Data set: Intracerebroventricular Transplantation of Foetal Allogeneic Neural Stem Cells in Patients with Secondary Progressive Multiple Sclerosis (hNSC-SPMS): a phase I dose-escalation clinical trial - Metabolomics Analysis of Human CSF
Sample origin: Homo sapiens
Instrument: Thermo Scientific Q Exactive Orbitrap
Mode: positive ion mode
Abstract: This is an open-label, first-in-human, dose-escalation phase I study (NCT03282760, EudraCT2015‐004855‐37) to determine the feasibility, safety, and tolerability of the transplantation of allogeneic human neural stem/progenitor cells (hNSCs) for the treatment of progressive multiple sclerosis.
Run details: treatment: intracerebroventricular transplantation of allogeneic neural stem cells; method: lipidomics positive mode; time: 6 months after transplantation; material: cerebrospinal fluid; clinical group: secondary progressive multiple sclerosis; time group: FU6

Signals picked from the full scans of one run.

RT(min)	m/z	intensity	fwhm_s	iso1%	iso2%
3.78	186.1490	1.5e4	60	-	-
3.78	703.4060	1.4e4	26	-	-
3.78	168.0373	1.4e4	42	-	-
3.80	169.1700	2.3e5	93	-	-
3.80	257.2668	1.7e5	86	9	-
3.80	431.2431	1.1e5	86	-	-
3.80	937.8613	9.2e4	18	78	35
3.80	420.2464	9.0e4	85	-	-
3.80	972.8991	6.7e4	13	79	40
3.80	575.3201	2.5e4	74	-	-
3.80	154.0975	1.1e4	9	-	-
3.82	679.3669	1.7e4	44	-	-
3.82	340.3578	1.6e4	31	-	-
3.84	467.2435	2.6e4	76	-	-
3.84	227.0833	2.1e4	73	-	-
3.86	1116.9959	2.2e4	12	80	-
3.86	297.2903	1.2e4	14	-	-
3.89	448.2696	8.1e4	83	31	-
3.89	202.1802	2.3e4	39	-	-
3.89	344.3525	1.7e4	34	-	-
3.89	142.1228	1.7e4	64	-	-
3.89	454.2361	1.4e4	16	-	-
3.89	1081.9590	1.2e4	8	-	-
3.89	157.0973	1.0e4	18	-	-
3.91	173.0962	4.0e4	89	-	-
3.91	720.4103	3.4e4	82	-	-
3.91	161.0961	2.8e4	99	-	-
3.91	414.1857	1.5e4	35	-	-
3.91	183.1129	1.2e4	14	-	-
3.91	716.3793	9.2e3	16	-	-
3.93	559.1319	1.3e4	12	-	-
3.93	468.2150	1.2e4	18	-	-
3.93	397.2311	1.2e4	9	-	-
3.93	155.1179	1.0e4	14	-	-
3.95	485.2731	2.3e5	85	21	-
3.95	378.2180	6.2e4	86	-	-
3.95	316.3212	3.5e4	50	-	-
3.95	136.9402	3.2e4	43	-	-
3.95	661.3580	2.4e4	72	-	-
3.95	794.4468	1.7e4	63	-	-
3.95	1286.1876	1.6e4	14	-	-
3.95	401.1961	1.5e4	63	-	-
3.95	286.3016	1.5e4	29	-	-
3.95	604.3271	1.4e4	18	-	-
3.95	323.1643	1.3e4	17	-	-
3.95	395.1822	1.1e4	14	-	-
3.95	486.1137	9.9e3	7	-	-
3.95	509.2905	9.7e3	16	-	-
3.97	401.1598	1.4e4	21	-	-
3.99	299.1643	5.7e4	90	-	-
3.99	1285.1842	1.2e4	17	-	-
3.99	163.0754	1.1e4	17	-	-
4.02	401.2322	2.3e4	76	-	-
4.04	394.1798	4.2e4	85	-	-
4.04	171.1380	1.0e4	10	-	-
4.06	470.2538	1.6e4	26	-	-
4.06	160.1333	1.3e4	27	-	-
4.06	136.0839	1.2e4	26	-	-
4.10	341.1749	7.3e4	87	-	-
4.10	432.2467	2.5e4	74	-	-
4.10	379.2019	1.3e4	7	-	-
4.10	144.1384	1.1e4	25	-	-
4.13	412.1886	4.6e4	51	-	-
4.13	643.3465	2.8e4	87	-	-
4.13	420.2649	2.5e4	83	-	-
4.13	169.1337	1.1e4	17	-	-
4.15	396.2288	7.2e4	87	-	-
4.15	205.0038	4.5e4	81	-	-
4.15	174.1490	1.9e4	25	-	-
4.15	396.1752	1.3e4	33	-	-
4.17	461.2899	1.2e5	94	-	-
4.17	135.0805	1.0e5	90	-	-
4.19	202.0676	1.6e4	51	-	-
4.19	322.3187	1.2e4	23	-	-
4.23	477.1892	5.6e4	59	-	-
4.23	490.3166	2.8e4	107	-	-
4.26	671.2430	1.3e4	20	-	-
4.28	160.0456	3.4e4	53	-	-
4.28	201.0721	2.3e4	78	-	-
4.28	497.1535	1.7e4	39	-	-
4.28	493.1014	1.3e4	7	-	-
4.28	189.0911	1.3e4	33	-	-
4.30	278.1277	3.0e4	44	-	-
4.30	479.1858	3.0e4	47	-	-
4.30	526.2817	2.4e4	80	-	-
4.30	463.1632	2.3e4	21	-	-
4.30	527.1862	1.8e4	46	-	-
4.30	342.1783	1.7e4	72	-	-
4.32	210.1206	1.9e5	90	-	-
4.32	274.2741	6.1e4	117	-	-
4.32	204.1166	3.1e4	33	-	-
4.32	417.1320	3.1e4	44	-	-
4.32	538.3168	2.5e4	80	-	-
4.32	240.1027	1.6e4	31	-	-
4.32	424.3636	1.5e4	63	-	-
4.32	343.2955	1.4e4	38	-	-
4.32	452.1234	1.3e4	17	-	-
4.34	262.1501	1.7e5	47	17	-
4.34	462.2937	3.7e4	81	-	-
4.34	480.3230	3.2e4	83	-	-
4.34	203.0932	3.0e4	38	-	-
4.34	156.1578	3.0e4	90	-	-
4.34	501.2334	2.8e4	48	-	-
4.34	220.1395	1.7e4	26	-	-
4.34	454.2356	1.5e4	17	-	-
4.34	669.2212	1.5e4	30	-	-
4.34	239.2250	1.5e4	51	-	-
4.34	213.0566	1.5e4	21	-	-
4.34	470.2535	1.3e4	13	-	-
4.36	378.1996	7.6e4	87	16	-
4.36	450.2490	2.2e4	78	-	-
4.36	244.1909	1.7e4	68	-	-
4.36	244.1033	1.4e4	25	-	-
4.36	205.1171	1.4e4	12	-	-
4.36	261.1301	1.4e4	10	-	-
4.36	329.1747	1.4e4	30	-	-
4.36	238.0696	1.3e4	8	-	-
4.39	220.1031	6.5e4	55	-	-
4.39	493.1665	2.1e4	68	-	-
4.39	540.4472	1.5e4	9	-	-
4.39	220.1697	1.5e4	70	-	-
4.39	198.0802	1.4e4	18	-	-
4.39	556.4422	1.4e4	44	-	-
4.39	154.0975	1.4e4	21	-	-
4.41	264.1476	3.5e4	49	-	-
4.41	437.2377	3.4e4	59	-	-
4.41	502.2357	3.0e4	90	-	-
4.41	478.1918	2.2e4	57	-	-
4.41	734.3899	2.1e4	65	-	-
4.41	379.1305	2.0e4	57	-	-
4.41	351.0016	1.9e4	39	-	-
4.41	302.3054	1.9e4	68	-	-
4.41	399.3469	1.8e4	60	-	-
4.41	219.0739	1.7e4	26	-	-
4.41	399.1657	1.6e4	47	-	-
4.41	202.1289	1.4e4	14	-	-
4.41	210.1017	1.3e4	10	-	-
4.43	479.3201	1.5e5	95	-	-
4.43	418.2226	1.5e5	94	23	-
4.43	574.3167	5.6e4	87	-	-
4.43	441.1758	3.9e4	48	-	-
4.43	387.1805	2.0e4	74	-	-
4.43	203.0627	1.5e4	42	-	-
4.43	721.5060	1.3e4	8	-	-
4.45	526.3167	1.8e5	86	38	-
4.45	435.1423	1.4e5	56	32	46
4.45	184.1891	6.5e4	90	-	-
4.45	243.1190	3.8e4	44	-	-
4.45	397.1419	2.4e4	82	-	-
4.45	453.1165	1.7e4	20	-	-
4.45	266.1196	1.6e4	34	-	-
4.45	452.3949	1.5e4	64	-	-
4.45	222.0924	1.4e4	18	-	-
4.45	131.1626	1.3e4	23	-	-
4.47	468.2653	2.3e4	77	-	-
4.47	472.1317	2.2e4	55	-	-
4.47	416.2152	2.2e4	129	-	-
4.47	570.4580	2.1e4	129	-	-
4.47	419.1284	1.5e4	22	-	-
4.49	225.1963	4.7e4	111	-	-
4.49	170.1541	3.3e4	103	-	-
4.49	433.1087	3.0e4	43	-	-
4.52	257.1683	2.7e4	132	-	-
4.52	248.0348	2.5e4	76	-	-
4.52	383.2218	2.3e4	78	-	-
4.52	439.1884	1.8e4	18	-	-
4.52	517.2113	1.7e4	33	-	-
4.52	231.0684	1.6e4	16	-	-
4.52	217.0119	1.4e4	7	-	-
4.52	221.1346	1.4e4	10	-	-
4.52	279.1233	1.4e4	8	-	-
4.52	642.2103	1.4e4	14	-	-
4.52	484.1537	1.3e4	14	-	-
4.52	347.0966	1.3e4	14	-	-
4.52	454.2361	1.3e4	7	-	-
4.54	198.1854	1.8e4	77	-	-
4.54	467.1247	1.6e4	14	-	-
4.56	419.2622	1.6e5	100	-	-
4.56	130.1592	1.2e5	104	-	-
4.56	209.2013	4.4e4	151	-	-
4.56	702.3998	3.5e4	90	41	-
4.56	482.4055	3.4e4	142	-	-
4.56	679.0142	2.2e4	30	-	-
4.56	430.2438	2.1e4	25	-	-
4.56	457.1991	2.1e4	66	-	-
4.56	792.9651	1.5e4	12	-	-
4.56	519.2359	1.3e4	14	-	-
4.58	251.1642	2.4e5	100	-	-
4.58	437.2730	2.2e5	87	-	-
4.58	247.0508	1.8e5	76	-	-
4.58	141.1387	9.1e4	94	-	-
4.58	290.0817	7.4e4	69	-	-
4.58	228.0197	4.0e4	85	-	-
4.58	154.1421	3.4e4	150	-	-
4.58	238.1055	3.1e4	44	-	-
4.58	649.1247	1.5e4	9	-	-
4.58	168.0373	1.3e4	8	-	-
4.58	432.2375	1.3e4	10	-	-
4.60	251.1280	6.2e4	103	-	-
4.60	478.2808	5.6e4	86	-	-
